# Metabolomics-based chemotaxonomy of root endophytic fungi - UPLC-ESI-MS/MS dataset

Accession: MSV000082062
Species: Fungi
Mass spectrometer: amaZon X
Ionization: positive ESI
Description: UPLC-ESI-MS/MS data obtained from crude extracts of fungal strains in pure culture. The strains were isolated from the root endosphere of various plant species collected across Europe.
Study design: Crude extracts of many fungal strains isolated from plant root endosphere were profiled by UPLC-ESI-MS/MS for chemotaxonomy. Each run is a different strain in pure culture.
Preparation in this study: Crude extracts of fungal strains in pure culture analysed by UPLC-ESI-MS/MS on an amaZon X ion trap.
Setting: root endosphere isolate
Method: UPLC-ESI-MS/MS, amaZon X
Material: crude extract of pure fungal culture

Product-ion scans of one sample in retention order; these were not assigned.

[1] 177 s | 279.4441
• 157.098 90
• 161.043 14
• 165.092 11
• 170.075 29
• 171.135 30
• 207.958 15
• 233.089 11
• 260.032 22
• 264.048 100
• 265.004 31

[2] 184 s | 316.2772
• 102.111 100
• 123.087 27
• 184.161 9
• 244.879 7
• 255.033 6
• 271.871 6
• 287.847 7
• 297.129 11
• 298.092 6
• 299.182 8

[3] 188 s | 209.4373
• 123.082 45
• 135.016 29
• 147.081 9
• 150.156 13
• 158.999 11
• 163.081 19
• 165.118 22
• 177.008 17
• 190.081 20
• 191.040 100

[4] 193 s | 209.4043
• 123.093 32
• 133.103 29
• 149.036 18
• 158.996 11
• 163.086 23
• 164.985 15
• 177.018 16
• 189.915 13
• 190.984 100
• 191.160 20

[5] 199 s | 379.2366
• 136.006 50
• 267.950 84
• 271.991 58
• 318.884 67
• 334.021 70
• 335.122 62
• 359.055 71
• 361.004 100
• 361.969 63
• 363.095 51

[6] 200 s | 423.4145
• 171.025 18
• 290.022 18
• 350.066 20
• 362.098 25
• 375.825 24
• 376.840 18
• 379.189 36
• 404.139 100
• 405.137 42
• 406.095 45

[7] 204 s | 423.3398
• 191.024 38
• 309.054 43
• 312.026 51
• 317.108 36
• 362.204 41
• 379.154 74
• 387.117 86
• 404.225 79
• 405.078 73
• 406.112 100

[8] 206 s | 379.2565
• 253.138 53
• 272.985 38
• 315.197 36
• 334.093 32
• 343.014 39
• 348.125 34
• 359.232 41
• 360.135 66
• 360.980 47
• 362.047 100

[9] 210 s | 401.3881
• 133.063 100
• 145.092 62
• 177.053 32
• 189.001 42
• 195.108 28
• 251.110 34
• 295.136 31
• 313.166 61
• 357.143 48
• 383.189 27

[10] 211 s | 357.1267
• 133.106 37
• 145.076 31
• 189.028 14
• 207.096 13
• 251.094 23
• 295.096 47
• 313.114 17
• 327.128 100
• 328.223 18
• 339.140 14

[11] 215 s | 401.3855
• 133.075 100
• 145.048 48
• 177.070 24
• 189.016 32
• 207.124 29
• 215.120 26
• 251.057 41
• 295.102 35
• 313.109 39
• 357.187 71

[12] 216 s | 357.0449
• 133.111 100
• 145.107 51
• 163.039 23
• 188.984 34
• 251.106 49
• 257.096 28
• 295.102 25
• 313.104 30
• 327.176 32
• 337.133 39
